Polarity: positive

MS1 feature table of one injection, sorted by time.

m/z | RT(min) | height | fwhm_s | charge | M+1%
491.425 | 15.30 | 7.2e1 | 6 | - | -
476.402 | 15.30 | 6.9e1 | 4 | - | -
519.465 | 15.30 | 6.7e1 | 10 | - | -
473.362 | 15.30 | 6.1e1 | 8 | - | -
501.396 | 15.30 | 5.8e1 | 14 | - | -
111.278 | 15.30 | 5.2e1 | 32 | - | -
581.571 | 15.30 | 5.2e1 | 11 | - | -
446.353 | 15.30 | 4.3e1 | 4 | - | -
637.623 | 15.30 | 4.0e1 | 5 | - | -
391.283 | 15.30 | 3.8e1 | 5 | - | -
111.324 | 15.30 | 3.8e1 | 20 | - | -
429.310 | 15.30 | 3.8e1 | 10 | - | -
506.461 | 15.31 | 1.3e2 | 33 | - | -
243.882 | 15.31 | 1.3e2 | 40 | - | -
529.432 | 15.31 | 1.2e2 | 20 | - | -
470.464 | 15.31 | 7.7e1 | 7 | - | -
396.325 | 15.31 | 6.4e1 | 4 | - | -
543.441 | 15.31 | 6.3e1 | 4 | - | -
497.481 | 15.31 | 6.2e1 | 11 | - | -
453.778 | 15.31 | 5.8e1 | 5 | - | -
575.523 | 15.31 | 5.5e1 | 16 | - | -
616.572 | 15.31 | 5.0e1 | 9 | - | -
669.293 | 15.31 | 4.6e1 | 6 | - | -
426.390 | 15.31 | 4.5e1 | 4 | - | -
616.453 | 15.31 | 4.3e1 | 4 | - | -
313.898 | 15.31 | 4.1e1 | 6 | - | -
707.493 | 15.31 | 3.3e1 | 4 | - | -
512.508 | 15.31 | 8.0e1 | 11 | - | -
146.981 | 15.31 | 5.4e1 | 21 | - | -
607.590 | 15.31 | 5.3e1 | 6 | - | -
605.576 | 15.31 | 4.9e1 | 6 | - | -
674.642 | 15.31 | 4.0e1 | 7 | - | -
514.412 | 15.31 | 3.9e1 | 3 | - | -
313.902 | 15.31 | 3.5e1 | 16 | - | -
138.977 | 15.31 | 3.2e1 | 5 | - | -
526.428 | 15.32 | 1.2e2 | 22 | - | -
524.509 | 15.32 | 1.1e2 | 7 | - | -
478.424 | 15.32 | 1.0e2 | 26 | - | -
424.359 | 15.32 | 8.4e1 | 10 | - | -
642.540 | 15.32 | 7.4e1 | 5 | - | -
544.474 | 15.32 | 7.1e1 | 3 | - | -
624.627 | 15.32 | 6.2e1 | 9 | - | -
142.990 | 15.32 | 5.9e1 | 19 | - | -
635.626 | 15.32 | 3.9e1 | 6 | - | -
415.292 | 15.32 | 3.8e1 | 2 | - | -
700.564 | 15.32 | 3.2e1 | 4 | - | -
541.544 | 15.32 | 3.2e1 | 5 | - | -
469.433 | 15.33 | 6.9e1 | 4 | - | -
245.877 | 15.33 | 6.7e1 | 14 | - | -
499.394 | 15.33 | 5.8e1 | 14 | - | -
525.410 | 15.33 | 4.6e1 | 8 | - | -
562.527 | 15.34 | 9.6e1 | 10 | - | -
479.425 | 15.34 | 8.1e1 | 15 | - | -
632.605 | 15.34 | 7.1e1 | 9 | - | -
447.352 | 15.34 | 6.3e1 | 5 | - | -
746.556 | 15.34 | 6.1e1 | 6 | - | -
577.538 | 15.34 | 5.4e1 | 6 | - | -
644.604 | 15.34 | 4.5e1 | 8 | - | -
410.346 | 15.35 | 1.1e2 | 49 | - | -
598.509 | 15.35 | 8.8e1 | 5 | - | -
517.443 | 15.35 | 7.2e1 | 7 | - | -
174.960 | 15.35 | 4.4e1 | 7 | - | -
282.278 | 15.35 | 4.0e1 | 3 | - | -
420.348 | 15.35 | 3.7e1 | 4 | - | -
338.334 | 15.35 | 3.6e1 | 4 | - | -
564.537 | 15.36 | 1.1e2 | 21 | - | -
538.525 | 15.36 | 1.0e2 | 7 | 1 | 54
489.403 | 15.36 | 9.6e1 | 9 | - | -
438.377 | 15.36 | 9.4e1 | 16 | - | -
565.527 | 15.36 | 7.5e1 | 4 | - | -
630.586 | 15.36 | 5.6e1 | 15 | - | -
591.560 | 15.36 | 5.4e1 | 5 | - | -
568.471 | 15.36 | 5.1e1 | 4 | - | -
462.383 | 15.36 | 4.9e1 | 7 | - | -
455.421 | 15.36 | 4.9e1 | 4 | - | -
633.592 | 15.36 | 4.5e1 | 7 | - | -
617.576 | 15.36 | 4.0e1 | 5 | - | -
372.098 | 15.36 | 3.9e1 | 5 | - | -
256.909 | 15.36 | 3.7e1 | 6 | - | -
613.518 | 15.36 | 3.5e1 | 4 | - | -
466.410 | 15.36 | 1.3e2 | 5 | - | -
509.473 | 15.36 | 9.7e1 | 7 | - | -
584.478 | 15.36 | 8.5e1 | 11 | - | -
571.467 | 15.36 | 8.3e1 | 10 | - | -
490.422 | 15.36 | 8.2e1 | 4 | - | -
554.446 | 15.36 | 7.5e1 | 12 | - | -
437.366 | 15.36 | 7.0e1 | 5 | - | -
469.443 | 15.36 | 6.1e1 | 4 | - | -
561.500 | 15.36 | 5.9e1 | 2 | - | -
456.442 | 15.36 | 5.5e1 | 5 | - | -
394.338 | 15.36 | 5.4e1 | 12 | - | -
627.534 | 15.36 | 3.7e1 | 6 | - | -
499.497 | 15.36 | 3.4e1 | 17 | - | -
747.556 | 15.36 | 3.3e1 | 6 | - | -
515.411 | 15.37 | 6.5e1 | 8 | - | -
656.597 | 15.37 | 4.7e1 | 7 | - | -
156.991 | 15.37 | 4.2e1 | 28 | - | -
500.513 | 15.37 | 4.0e1 | 9 | - | -
568.185 | 15.37 | 3.9e1 | 4 | - | -
371.099 | 15.38 | 9.3e1 | 8 | - | -
477.406 | 15.38 | 8.5e1 | 15 | - | -
493.440 | 15.38 | 8.0e1 | 22 | - | -
514.422 | 15.38 | 5.6e1 | 6 | - | -
114.015 | 15.38 | 4.1e1 | 44 | - | -
751.507 | 15.38 | 3.2e1 | 6 | - | -
496.474 | 15.39 | 1.4e2 | 16 | - | -
594.580 | 15.39 | 1.1e2 | 7 | - | -
451.384 | 15.39 | 9.6e1 | 12 | - | -
606.593 | 15.39 | 8.9e1 | 3 | - | -
469.424 | 15.39 | 8.8e1 | 4 | - | -
485.372 | 15.39 | 8.4e1 | 5 | - | -
422.356 | 15.39 | 8.2e1 | 17 | - | -
540.435 | 15.39 | 7.4e1 | 11 | - | -
436.366 | 15.39 | 7.1e1 | 5 | - | -
525.505 | 15.39 | 6.8e1 | 5 | - | -
662.640 | 15.39 | 6.6e1 | 10 | - | -
145.957 | 15.39 | 6.2e1 | 5 | - | -
349.265 | 15.39 | 4.7e1 | 4 | - | -
554.175 | 15.39 | 4.6e1 | 3 | - | -
431.331 | 15.39 | 4.2e1 | 8 | - | -
446.348 | 15.39 | 3.6e1 | 6 | - | -
672.643 | 15.39 | 3.6e1 | 5 | - | -
611.610 | 15.39 | 3.5e1 | 5 | - | -
625.518 | 15.39 | 3.2e1 | 4 | - | -
140.994 | 15.40 | 1.3e2 | 53 | - | -
410.350 | 15.40 | 1.0e2 | 4 | - | -
518.463 | 15.40 | 1.0e2 | 15 | - | -
447.360 | 15.40 | 8.0e1 | 11 | - | -
335.269 | 15.40 | 7.9e1 | 5 | - | -
396.324 | 15.40 | 7.4e1 | 3 | - | -
670.584 | 15.40 | 6.3e1 | 7 | - | -
512.516 | 15.40 | 5.3e1 | 4 | - | -
415.306 | 15.40 | 4.7e1 | 4 | - | -
457.351 | 15.40 | 4.7e1 | 5 | - | -
442.423 | 15.40 | 4.6e1 | 6 | - | -
110.017 | 15.40 | 4.2e1 | 31 | - | -
284.906 | 15.41 | 9.9e1 | 24 | - | -
473.367 | 15.41 | 7.7e1 | 8 | - | -
559.477 | 15.41 | 6.9e1 | 9 | - | -
494.811 | 15.41 | 4.8e1 | 4 | - | -
474.383 | 15.41 | 4.5e1 | 5 | - | -
498.396 | 15.42 | 1.1e2 | 18 | - | -
435.356 | 15.42 | 9.2e1 | 19 | - | -
540.542 | 15.42 | 8.6e1 | 8 | 1 | 30
467.416 | 15.42 | 8.1e1 | 7 | - | -
650.648 | 15.42 | 7.0e1 | 13 | - | -
291.248 | 15.42 | 5.6e1 | 16 | - | -
567.555 | 15.42 | 5.3e1 | 18 | - | -
397.336 | 15.42 | 5.2e1 | 4 | - | -
457.340 | 15.42 | 5.0e1 | 4 | - | -
471.462 | 15.42 | 3.9e1 | 6 | - | -
509.478 | 15.42 | 8.4e1 | 6 | - | -
419.329 | 15.42 | 6.5e1 | 6 | - | -
450.391 | 15.42 | 6.3e1 | 15 | - | -
391.284 | 15.42 | 5.6e1 | 6 | - | -
601.517 | 15.42 | 5.3e1 | 5 | - | -
790.594 | 15.42 | 4.9e1 | 13 | 1 | 64
703.544 | 15.42 | 4.4e1 | 6 | - | -
427.392 | 15.42 | 4.1e1 | 4 | - | -
474.394 | 15.42 | 4.0e1 | 7 | - | -
597.599 | 15.42 | 3.4e1 | 7 | - | -
463.391 | 15.43 | 8.8e1 | 10 | - | -
642.546 | 15.43 | 6.4e1 | 4 | - | -
488.395 | 15.43 | 5.5e1 | 10 | - | -
616.459 | 15.43 | 5.3e1 | 10 | - | -
640.570 | 15.43 | 4.7e1 | 3 | - | -
313.239 | 15.43 | 3.7e1 | 5 | - | -
678.251 | 15.43 | 3.5e1 | 3 | - | -
445.323 | 15.44 | 1.0e2 | 13 | - | -
568.572 | 15.44 | 8.8e1 | 12 | - | -
484.477 | 15.44 | 8.2e1 | 4 | - | -
610.617 | 15.44 | 6.6e1 | 21 | - | -
351.265 | 15.44 | 4.1e1 | 11 | - | -
500.393 | 15.44 | 3.6e1 | 6 | - | -
590.552 | 15.45 | 1.0e2 | 12 | - | -
438.384 | 15.45 | 9.5e1 | 7 | - | -
449.373 | 15.45 | 8.4e1 | 21 | - | -
630.578 | 15.45 | 7.9e1 | 4 | - | -
273.163 | 15.45 | 4.4e1 | 7 | - | -
491.419 | 15.46 | 9.6e1 | 8 | - | -
511.487 | 15.46 | 8.2e1 | 7 | - | -
470.463 | 15.46 | 7.8e1 | 7 | - | -
561.504 | 15.46 | 7.1e1 | 5 | - | -
408.351 | 15.46 | 6.4e1 | 24 | - | -
607.597 | 15.46 | 5.6e1 | 7 | - | -
486.494 | 15.46 | 4.4e1 | 12 | - | -
339.268 | 15.46 | 3.7e1 | 6 | - | -
555.575 | 15.46 | 3.7e1 | 4 | - | -
336.292 | 15.46 | 3.4e1 | 5 | - | -
552.531 | 15.47 | 1.3e2 | 6 | 1 | 49
606.582 | 15.47 | 1.0e2 | 8 | - | -
535.486 | 15.47 | 8.7e1 | 8 | - | -
596.595 | 15.47 | 8.4e1 | 7 | - | -
490.423 | 15.47 | 6.9e1 | 3 | - | -
541.536 | 15.47 | 4.2e1 | 6 | - | -
674.513 | 15.47 | 3.8e1 | 3 | - | -
383.221 | 15.47 | 3.6e1 | 6 | - | -
747.560 | 15.47 | 3.4e1 | 5 | - | -
172.984 | 15.47 | 3.4e1 | 12 | - | -
578.551 | 15.47 | 1.2e2 | 21 | - | -
493.439 | 15.47 | 9.4e1 | 9 | - | -
558.486 | 15.47 | 9.3e1 | 20 | - | -
463.386 | 15.47 | 9.0e1 | 4 | - | -
503.420 | 15.47 | 8.2e1 | 17 | - | -
557.459 | 15.47 | 8.1e1 | 6 | - | -
145.954 | 15.47 | 7.3e1 | 22 | - | -
476.400 | 15.47 | 7.2e1 | 6 | - | -
456.448 | 15.47 | 6.3e1 | 10 | - | -
575.528 | 15.47 | 6.0e1 | 8 | - | -
407.332 | 15.47 | 5.2e1 | 4 | - | -
465.399 | 15.48 | 1.1e2 | 14 | - | -
556.449 | 15.48 | 1.1e2 | 20 | - | -
521.474 | 15.48 | 1.0e2 | 15 | - | -
507.460 | 15.48 | 8.9e1 | 22 | - | -
473.361 | 15.48 | 8.4e1 | 5 | - | -
512.400 | 15.48 | 8.1e1 | 14 | - | -
544.476 | 15.48 | 7.9e1 | 7 | - | -
453.777 | 15.48 | 6.3e1 | 12 | - | -
511.387 | 15.48 | 5.5e1 | 7 | - | -
684.618 | 15.48 | 5.3e1 | 8 | - | -
663.459 | 15.48 | 5.1e1 | 5 | - | -
617.567 | 15.48 | 5.0e1 | 5 | - | -
661.644 | 15.48 | 4.2e1 | 8 | - | -
485.483 | 15.48 | 4.0e1 | 11 | - | -
582.582 | 15.49 | 8.5e1 | 16 | - | -
464.401 | 15.49 | 7.9e1 | 8 | - | -
589.525 | 15.49 | 6.2e1 | 6 | - | -
585.488 | 15.49 | 6.2e1 | 4 | - | -
457.343 | 15.49 | 5.8e1 | 7 | - | -
504.437 | 15.50 | 9.0e1 | 11 | - | -
636.626 | 15.50 | 8.9e1 | 18 | - | -
479.418 | 15.50 | 8.8e1 | 6 | - | -
411.349 | 15.50 | 6.6e1 | 10 | - | -
245.876 | 15.50 | 6.4e1 | 8 | - | -
555.447 | 15.50 | 6.1e1 | 10 | - | -
659.509 | 15.50 | 6.0e1 | 12 | - | -
660.622 | 15.50 | 5.8e1 | 5 | - | -
427.383 | 15.50 | 5.1e1 | 8 | - | -
744.561 | 15.50 | 4.4e1 | 6 | - | -
514.531 | 15.50 | 3.9e1 | 4 | - | -
546.496 | 15.51 | 1.1e2 | 14 | - | -
483.458 | 15.51 | 7.7e1 | 9 | - | -
271.270 | 15.51 | 6.6e1 | 10 | - | -
557.444 | 15.51 | 6.6e1 | 3 | - | -
442.427 | 15.51 | 5.0e1 | 7 | - | -
654.567 | 15.51 | 4.9e1 | 4 | - | -
480.438 | 15.52 | 1.3e2 | 18 | - | -
525.511 | 15.52 | 7.7e1 | 11 | - | -
245.877 | 15.52 | 5.2e1 | 23 | - | -
427.375 | 15.52 | 4.7e1 | 4 | - | -
683.575 | 15.52 | 4.3e1 | 6 | - | -
566.542 | 15.53 | 1.4e2 | 4 | - | -
560.511 | 15.53 | 1.2e2 | 4 | - | -
424.363 | 15.53 | 1.0e2 | 14 | - | -
542.427 | 15.53 | 1.0e2 | 7 | - | -
526.522 | 15.53 | 9.9e1 | 10 | - | -
519.453 | 15.53 | 9.3e1 | 15 | - | -
476.407 | 15.53 | 6.8e1 | 9 | - | -
619.577 | 15.53 | 5.7e1 | 3 | - | -
663.472 | 15.53 | 4.5e1 | 5 | - | -
678.685 | 15.53 | 4.1e1 | 3 | - | -
513.410 | 15.53 | 8.8e1 | 16 | - | -
469.430 | 15.53 | 7.1e1 | 6 | - | -
662.640 | 15.53 | 5.8e1 | 5 | - | -
647.606 | 15.53 | 5.2e1 | 5 | - | -
500.400 | 15.53 | 4.9e1 | 8 | - | -
462.394 | 15.53 | 4.8e1 | 5 | - | -
458.350 | 15.53 | 3.9e1 | 10 | - | -
444.336 | 15.53 | 3.9e1 | 4 | - | -
498.388 | 15.54 | 9.0e1 | 6 | - | -
495.454 | 15.54 | 8.6e1 | 5 | - | -
517.433 | 15.54 | 8.0e1 | 11 | - | -
603.538 | 15.54 | 7.4e1 | 7 | - | -
585.477 | 15.54 | 6.9e1 | 6 | - | -
419.327 | 15.54 | 6.0e1 | 3 | - | -
146.980 | 15.54 | 5.8e1 | 12 | - | -
676.649 | 15.54 | 5.5e1 | 5 | - | -
431.326 | 15.54 | 4.3e1 | 6 | - | -
528.545 | 15.54 | 4.0e1 | 12 | - | -
499.503 | 15.54 | 3.5e1 | 5 | - | -
560.501 | 15.55 | 1.2e2 | 8 | - | -
563.511 | 15.55 | 1.0e2 | 10 | - | -
535.483 | 15.55 | 9.8e1 | 2 | - | -
464.409 | 15.55 | 7.6e1 | 5 | - | -
591.546 | 15.55 | 6.9e1 | 12 | - | -
397.339 | 15.55 | 5.9e1 | 2 | - | -
638.650 | 15.55 | 5.8e1 | 7 | - | -
573.427 | 15.55 | 5.8e1 | 6 | - | -
471.354 | 15.55 | 5.5e1 | 8 | - | -
633.595 | 15.55 | 5.0e1 | 7 | - | -
672.624 | 15.55 | 4.7e1 | 5 | 1 | 58
542.539 | 15.55 | 4.3e1 | 4 | - | -
500.506 | 15.55 | 4.0e1 | 6 | - | -
580.565 | 15.56 | 1.2e2 | 23 | - | -
466.419 | 15.56 | 1.1e2 | 5 | - | -
487.376 | 15.56 | 9.4e1 | 9 | - | -
511.493 | 15.56 | 9.2e1 | 9 | - | -
549.507 | 15.56 | 8.9e1 | 5 | - | -
622.621 | 15.56 | 7.9e1 | 3 | 1 | 55
380.323 | 15.56 | 7.8e1 | 4 | - | -
527.424 | 15.56 | 7.4e1 | 4 | - | -
621.599 | 15.56 | 6.9e1 | 15 | - | -
672.518 | 15.56 | 5.4e1 | 6 | - | -
533.356 | 15.56 | 5.2e1 | 4 | - | -
415.292 | 15.56 | 4.7e1 | 5 | - | -
747.566 | 15.56 | 4.3e1 | 7 | - | -
503.423 | 15.57 | 8.7e1 | 8 | - | -
516.435 | 15.57 | 7.6e1 | 7 | - | -
354.285 | 15.57 | 4.6e1 | 9 | - | -
652.670 | 15.57 | 4.2e1 | 5 | - | -
339.268 | 15.57 | 4.2e1 | 4 | - | -
365.283 | 15.57 | 3.7e1 | 3 | - | -
518.458 | 15.58 | 1.1e2 | 28 | - | -
483.453 | 15.58 | 8.7e1 | 5 | - | -
616.567 | 15.58 | 7.8e1 | 21 | - | -
650.638 | 15.58 | 7.2e1 | 4 | - | -
624.633 | 15.58 | 6.5e1 | 5 | - | -
541.437 | 15.58 | 6.4e1 | 7 | - | -
611.622 | 15.58 | 3.6e1 | 4 | - | -
531.452 | 15.58 | 1.0e2 | 4 | - | -
423.346 | 15.58 | 9.9e1 | 6 | - | -
438.375 | 15.58 | 9.7e1 | 9 | - | -
449.368 | 15.58 | 9.3e1 | 4 | - | -
497.476 | 15.58 | 8.1e1 | 15 | - | -
650.652 | 15.58 | 7.1e1 | 5 | - | -
514.421 | 15.58 | 6.5e1 | 7 | - | -
480.441 | 15.59 | 1.2e2 | 6 | - | -
243.880 | 15.59 | 1.1e2 | 23 | - | -
523.490 | 15.59 | 1.0e2 | 18 | - | -
489.398 | 15.59 | 9.9e1 | 8 | - | -
533.476 | 15.59 | 8.7e1 | 25 | - | -
484.479 | 15.59 | 8.6e1 | 21 | - | -
630.590 | 15.59 | 8.0e1 | 5 | - | -
642.550 | 15.59 | 7.8e1 | 5 | - | -
596.604 | 15.59 | 6.9e1 | 4 | - | -
660.634 | 15.59 | 6.8e1 | 12 | - | -
499.392 | 15.59 | 6.8e1 | 5 | - | -
647.623 | 15.59 | 5.8e1 | 4 | - | -
394.336 | 15.59 | 5.7e1 | 9 | - | -
649.633 | 15.59 | 4.8e1 | 8 | - | -
660.488 | 15.59 | 4.5e1 | 4 | - | -
286.906 | 15.59 | 3.9e1 | 7 | - | -
417.315 | 15.59 | 3.8e1 | 7 | - | -
696.620 | 15.59 | 3.7e1 | 8 | - | -
103.955 | 15.59 | 3.6e1 | 24 | - | -
598.629 | 15.59 | 3.3e1 | 3 | - | -
492.437 | 15.60 | 1.2e2 | 4 | - | -
542.439 | 15.60 | 1.1e2 | 6 | - | -
479.426 | 15.60 | 1.0e2 | 5 | - | -
502.419 | 15.60 | 7.9e1 | 8 | - | -
587.502 | 15.60 | 7.6e1 | 6 | - | -
746.554 | 15.60 | 7.0e1 | 26 | - | -
426.385 | 15.60 | 5.7e1 | 12 | - | -
351.269 | 15.60 | 5.0e1 | 8 | - | -
531.376 | 15.60 | 4.8e1 | 5 | - | -
760.567 | 15.60 | 3.4e1 | 6 | - | -
506.464 | 15.61 | 1.4e2 | 7 | - | -
594.585 | 15.61 | 1.1e2 | 11 | - | -
243.883 | 15.61 | 1.0e2 | 10 | - | -
186.979 | 15.61 | 9.8e1 | 30 | - | -
467.423 | 15.61 | 8.2e1 | 11 | - | -
142.990 | 15.61 | 6.0e1 | 19 | - | -
149.022 | 15.61 | 5.1e1 | 60 | - | -
313.231 | 15.61 | 4.6e1 | 7 | - | -
373.237 | 15.61 | 3.5e1 | 6 | - | -
751.500 | 15.61 | 3.3e1 | 6 | - | -
546.492 | 15.62 | 1.2e2 | 21 | - | -
396.328 | 15.62 | 9.0e1 | 14 | - | -
602.545 | 15.62 | 8.8e1 | 9 | - | -
543.436 | 15.62 | 7.6e1 | 6 | - | -
545.470 | 15.62 | 7.5e1 | 11 | - | -
559.481 | 15.62 | 7.3e1 | 8 | - | -
425.369 | 15.62 | 6.9e1 | 3 | - | -
591.548 | 15.62 | 6.8e1 | 5 | - | -
553.538 | 15.62 | 6.7e1 | 4 | - | -
569.458 | 15.62 | 4.4e1 | 4 | - | -
446.341 | 15.62 | 4.3e1 | 8 | - | -
790.584 | 15.62 | 4.3e1 | 7 | - | -
578.549 | 15.63 | 1.4e2 | 4 | - | -
529.426 | 15.63 | 1.3e2 | 8 | - | -
658.502 | 15.63 | 1.1e2 | 13 | - | -
335.274 | 15.63 | 9.2e1 | 13 | - | -
470.463 | 15.63 | 7.8e1 | 6 | - | -
539.424 | 15.63 | 5.1e1 | 4 | - | -
353.279 | 15.63 | 4.9e1 | 7 | - | -
678.238 | 15.63 | 3.4e1 | 5 | - | -
549.497 | 15.64 | 1.1e2 | 11 | - | -
452.400 | 15.64 | 1.1e2 | 4 | - | -
491.424 | 15.64 | 1.0e2 | 6 | - | -
511.381 | 15.64 | 4.7e1 | 6 | - | -
707.480 | 15.64 | 3.6e1 | 4 | - | -
710.649 | 15.64 | 3.5e1 | 4 | - | -
468.418 | 15.64 | 1.4e2 | 5 | - | -
512.507 | 15.64 | 1.2e2 | 36 | - | -
604.562 | 15.64 | 1.1e2 | 12 | - | -
465.404 | 15.64 | 1.1e2 | 9 | - | -
598.499 | 15.64 | 7.9e1 | 4 | - | -
581.567 | 15.64 | 7.6e1 | 7 | - | -
488.401 | 15.64 | 6.6e1 | 14 | - | -
471.352 | 15.64 | 5.7e1 | 4 | - | -
